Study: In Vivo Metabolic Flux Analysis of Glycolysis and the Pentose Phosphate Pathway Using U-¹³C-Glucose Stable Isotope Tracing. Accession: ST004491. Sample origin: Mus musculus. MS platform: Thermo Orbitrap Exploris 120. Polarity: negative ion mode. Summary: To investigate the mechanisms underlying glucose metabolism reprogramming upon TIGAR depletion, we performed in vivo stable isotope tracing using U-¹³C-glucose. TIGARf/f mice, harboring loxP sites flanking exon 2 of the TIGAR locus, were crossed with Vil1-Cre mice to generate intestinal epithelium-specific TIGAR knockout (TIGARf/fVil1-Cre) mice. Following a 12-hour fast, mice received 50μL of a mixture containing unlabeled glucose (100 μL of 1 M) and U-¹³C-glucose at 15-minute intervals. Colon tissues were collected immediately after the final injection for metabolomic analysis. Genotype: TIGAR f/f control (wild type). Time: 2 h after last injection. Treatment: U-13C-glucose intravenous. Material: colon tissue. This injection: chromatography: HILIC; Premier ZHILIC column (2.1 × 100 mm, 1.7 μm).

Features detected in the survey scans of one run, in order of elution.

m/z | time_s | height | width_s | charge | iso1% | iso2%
388.1553 | 21 | 2.4e5 | 2 | - | - | -
491.3375 | 21 | 2.3e5 | 1 | - | - | -
453.1953 | 21 | 2.2e5 | 1 | - | - | -
343.1703 | 21 | 2.2e5 | 1 | - | - | -
233.1547 | 21 | 1.7e6 | 2 | - | - | -
277.1661 | 21 | 1.7e6 | 2 | 1 | 10 | -
301.1662 | 21 | 1.6e6 | 2 | - | - | -
365.3425 | 21 | 8.3e5 | 2 | - | - | -
114.9341 | 21 | 7.7e5 | 3 | - | - | -
321.2107 | 21 | 4.3e5 | 1 | - | - | -
118.9269 | 21 | 4.2e5 | 4 | - | - | -
96.1676 | 21 | 4.2e5 | 2 | - | - | -
126.9050 | 21 | 2.4e5 | 2 | - | - | -
337.3112 | 21 | 1.9e6 | 2 | 1 | 23 | -
136.8917 | 21 | 1.3e6 | 3 | - | - | -
250.1449 | 21 | 1.0e6 | 2 | - | - | -
361.3111 | 21 | 1.0e6 | 2 | - | - | -
180.0316 | 21 | 9.7e5 | 1 | - | - | -
381.2317 | 21 | 9.2e5 | 2 | - | - | -
706.5164 | 21 | 8.1e5 | 1 | - | - | -
363.3268 | 21 | 6.9e5 | 2 | - | - | -
198.0309 | 21 | 6.2e5 | 1 | - | - | -
135.8948 | 21 | 5.2e5 | 2 | - | - | -
531.3325 | 21 | 3.8e5 | 2 | - | - | -
223.0284 | 21 | 2.0e6 | 4 | - | - | -
659.5257 | 21 | 9.8e5 | 2 | - | - | -
867.5941 | 21 | 9.8e5 | 4 | - | - | -
680.5009 | 21 | 8.2e5 | 2 | - | - | -
627.4995 | 21 | 4.2e5 | 1 | - | - | -
385.3112 | 21 | 3.5e5 | 1 | - | - | -
326.1876 | 22 | 1.6e6 | 4 | - | - | -
769.5026 | 22 | 1.6e6 | 2 | 1 | 53 | -
795.5183 | 22 | 1.4e6 | 3 | - | - | -
656.5008 | 22 | 1.3e6 | 2 | - | - | -
337.2055 | 22 | 1.1e6 | 3 | - | - | -
297.2800 | 22 | 9.6e5 | 3 | - | - | -
353.2003 | 22 | 6.9e5 | 2 | - | - | -
702.4848 | 22 | 6.6e5 | 1 | - | - | -
239.0596 | 22 | 5.6e5 | 3 | - | - | -
76.3123 | 22 | 4.2e5 | 1 | - | - | -
311.2954 | 22 | 1.5e6 | 2 | - | - | -
431.1893 | 22 | 1.1e6 | 3 | - | - | -
773.5321 | 22 | 1.1e6 | 3 | - | - | -
771.5178 | 22 | 1.1e6 | 3 | - | - | -
319.2644 | 22 | 1.0e6 | 3 | - | - | -
403.2253 | 22 | 8.2e5 | 1 | - | - | -
363.2517 | 22 | 7.0e5 | 2 | - | - | -
223.1340 | 22 | 6.9e5 | 2 | - | - | -
381.3376 | 22 | 6.2e5 | 2 | - | - | -
839.5631 | 22 | 6.1e5 | 4 | - | - | -
89.0244 | 22 | 5.7e5 | 6 | - | - | -
70.3121 | 22 | 4.7e5 | 2 | - | - | -
868.6069 | 22 | 2.0e6 | 5 | 1 | 44 | -
405.1738 | 22 | 1.8e6 | 3 | - | - | -
864.5758 | 22 | 1.7e6 | 5 | 1 | 53 | -
76.3125 | 22 | 7.6e5 | 2 | - | - | -
270.2518 | 22 | 7.1e5 | 4 | - | - | -
606.7433 | 22 | 6.9e5 | 3 | - | - | -
824.5813 | 23 | 1.1e6 | 2 | - | - | -
249.1496 | 23 | 1.8e6 | 2 | - | - | -
866.5913 | 23 | 1.6e6 | 6 | - | - | -
772.5270 | 23 | 1.5e6 | 3 | - | - | -
268.2364 | 23 | 1.2e6 | 3 | - | - | -
381.1739 | 23 | 1.1e6 | 3 | - | - | -
291.2329 | 23 | 9.7e5 | 3 | - | - | -
70.3124 | 23 | 8.4e5 | 2 | - | - | -
379.1581 | 23 | 7.3e5 | 2 | - | - | -
631.4723 | 23 | 7.1e5 | 2 | - | - | -
75.8085 | 23 | 7.0e5 | 2 | - | - | -
296.2675 | 23 | 6.6e5 | 2 | - | - | -
341.2699 | 23 | 5.6e5 | 2 | - | - | -
297.1532 | 23 | 2.0e6 | 3 | - | - | -
184.9843 | 23 | 1.6e6 | 2 | - | - | -
403.1581 | 23 | 1.6e6 | 3 | - | - | -
229.1961 | 23 | 1.5e6 | 2 | - | - | -
390.2683 | 23 | 1.4e6 | 3 | - | - | -
293.2486 | 23 | 1.4e6 | 3 | - | - | -
267.1139 | 23 | 1.3e6 | 2 | - | - | -
191.1805 | 23 | 1.2e6 | 3 | - | - | -
814.5600 | 23 | 1.2e6 | 6 | - | - | -
791.5634 | 23 | 8.7e5 | 4 | - | - | -
370.2784 | 23 | 8.6e5 | 4 | - | - | -
788.5231 | 23 | 6.9e5 | 3 | - | - | -
81.8086 | 23 | 6.2e5 | 3 | - | - | -
299.2592 | 23 | 2.0e6 | 5 | - | - | -
762.5074 | 23 | 1.2e6 | 4 | - | - | -
112.0517 | 23 | 8.7e5 | 22 | - | - | -
256.2319 | 23 | 8.3e5 | 2 | - | - | -
385.2361 | 23 | 8.0e5 | 3 | - | - | -
205.1962 | 23 | 6.8e5 | 4 | - | - | -
401.2098 | 23 | 5.2e5 | 5 | - | - | -
433.2724 | 24 | 1.3e6 | 3 | - | - | -
788.5446 | 24 | 1.0e6 | 4 | - | - | -
766.5384 | 24 | 1.0e6 | 3 | - | - | -
379.2255 | 24 | 7.6e5 | 3 | - | - | -
256.2407 | 24 | 6.9e5 | 2 | - | - | -
749.5310 | 24 | 1.8e6 | 3 | - | - | -
790.5603 | 24 | 1.7e6 | 5 | - | - | -
347.2591 | 24 | 1.6e6 | 4 | 1 | 37 | -
299.2017 | 24 | 1.2e6 | 3 | - | - | -
